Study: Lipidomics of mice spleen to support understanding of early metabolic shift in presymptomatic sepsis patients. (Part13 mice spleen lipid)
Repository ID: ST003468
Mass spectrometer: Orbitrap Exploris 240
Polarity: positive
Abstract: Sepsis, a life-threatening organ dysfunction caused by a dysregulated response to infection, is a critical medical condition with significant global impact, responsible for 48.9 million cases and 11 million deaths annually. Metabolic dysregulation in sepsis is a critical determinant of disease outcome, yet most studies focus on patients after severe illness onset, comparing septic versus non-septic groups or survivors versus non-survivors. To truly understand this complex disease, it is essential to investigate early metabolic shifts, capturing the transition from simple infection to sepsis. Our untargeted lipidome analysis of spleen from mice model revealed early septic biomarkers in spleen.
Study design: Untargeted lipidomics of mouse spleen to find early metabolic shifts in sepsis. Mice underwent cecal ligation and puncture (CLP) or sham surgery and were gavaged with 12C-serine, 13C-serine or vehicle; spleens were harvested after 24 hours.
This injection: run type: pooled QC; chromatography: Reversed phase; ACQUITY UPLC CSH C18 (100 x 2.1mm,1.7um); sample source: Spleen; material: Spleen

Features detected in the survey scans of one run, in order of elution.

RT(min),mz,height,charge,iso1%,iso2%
0.55,221.170,2.4e6,2,32,-
0.55,362.759,2.0e6,2,35,-
0.55,241.215,1.8e6,2,29,-
0.55,441.332,1.2e6,1,29,-
0.55,235.185,1.1e6,2,29,-
0.55,521.335,1.0e6,-,-,-
0.55,265.196,8.9e5,-,-,-
0.55,469.363,8.1e5,1,31,-
0.55,315.204,7.7e5,2,27,-
0.55,406.785,6.7e5,-,-,-
0.55,258.110,6.2e5,-,-,-
0.56,768.536,2.1e6,1,46,-
0.56,204.123,1.5e6,-,-,-
0.56,256.850,1.2e6,-,-,-
0.56,629.401,8.7e5,1,31,-
0.56,239.248,6.4e5,-,-,-
0.56,293.191,4.8e5,-,-,-
0.57,302.196,2.9e6,1,17,-
0.57,346.222,2.2e6,1,11,-
0.57,432.280,1.7e6,-,-,-
0.57,476.307,1.5e6,-,-,-
0.57,520.333,1.4e6,-,-,-
0.57,585.375,1.4e6,1,41,-
0.57,564.359,1.2e6,1,29,-
0.57,246.206,9.6e5,-,-,-
0.57,608.385,8.9e5,-,-,-
0.57,652.411,7.0e5,1,38,-
0.57,329.013,6.8e5,-,-,-
0.57,328.010,6.4e5,-,-,-
0.57,226.951,6.1e5,-,-,-
0.58,230.175,4.7e6,-,-,-
0.58,272.186,4.6e6,-,-,-
0.58,217.105,1.7e6,-,-,-
0.58,283.175,1.4e6,-,-,-
0.58,388.254,1.4e6,-,-,-
0.58,216.196,1.3e6,-,-,-
0.58,344.228,1.1e6,-,-,-
0.58,360.238,1.0e6,-,-,-
0.58,239.149,9.1e5,-,-,-
0.58,456.793,5.5e5,-,-,-
0.60,526.361,3.4e6,2,71,-
0.60,309.127,2.2e6,-,-,-
0.60,244.227,2.0e6,-,-,-
0.60,248.222,2.0e6,-,-,-
0.60,213.139,1.3e6,-,-,-
0.60,434.780,9.7e5,-,-,-
0.60,351.578,8.1e5,-,-,-
0.60,504.349,5.5e5,-,-,-
0.61,348.210,5.7e6,1,21,-
0.61,513.353,3.7e6,1,41,-
0.61,460.254,2.2e6,-,-,-
0.61,347.204,2.1e6,-,-,-
0.61,416.228,1.5e6,-,-,-
0.61,330.228,7.8e5,-,-,-
0.62,203.086,3.7e6,-,-,-
0.62,882.569,3.3e6,1,54,-
0.62,240.080,2.1e6,-,-,-
0.62,414.337,1.8e6,-,-,-
0.62,574.286,1.8e6,-,-,-
0.62,325.222,9.2e5,-,-,-
0.62,367.169,8.5e5,-,-,-
0.62,313.089,8.4e5,-,-,-
0.62,344.243,4.8e5,-,-,-
0.63,236.025,1.9e6,-,-,-
0.63,358.259,1.7e6,-,-,-
0.63,471.306,1.5e6,-,-,-
0.63,398.769,1.2e6,-,-,-
0.63,288.922,4.8e5,-,-,-
0.64,583.377,4.5e6,2,76,-
0.64,327.067,2.6e6,-,-,-
0.64,389.253,2.0e6,3,61,-
0.64,224.084,1.1e6,-,-,-
0.64,452.226,7.7e5,-,-,-
0.64,415.065,6.7e5,-,-,-
0.65,375.210,1.7e6,1,33,-
0.65,329.064,1.3e6,-,-,-
0.65,309.227,1.2e6,-,-,-
0.65,445.970,1.1e6,-,-,-
0.65,282.996,9.8e5,-,-,-
0.65,331.209,6.4e5,-,-,-
0.66,221.074,4.6e6,1,14,-
0.66,667.950,1.7e6,2,59,-
0.66,384.296,1.5e6,-,-,-
0.66,367.098,8.6e5,-,-,-
0.66,226.180,5.3e5,-,-,-
0.66,429.220,5.2e5,-,-,-
0.67,357.215,1.7e6,2,49,-
0.67,219.174,1.6e6,-,-,-
0.67,292.263,1.1e6,-,-,-
0.67,483.647,1.0e6,3,83,-
0.67,247.144,5.3e5,-,-,-
0.68,344.207,3.0e6,1,19,-
0.68,367.269,1.6e6,-,-,-
0.68,724.966,1.6e6,-,-,-
0.68,445.057,7.1e5,-,-,-
0.68,219.712,7.0e5,-,-,-
0.69,399.070,2.6e6,1,15,45
0.69,445.636,1.3e6,-,-,-
0.69,442.337,8.8e5,-,-,-
0.69,372.238,6.0e5,-,-,-
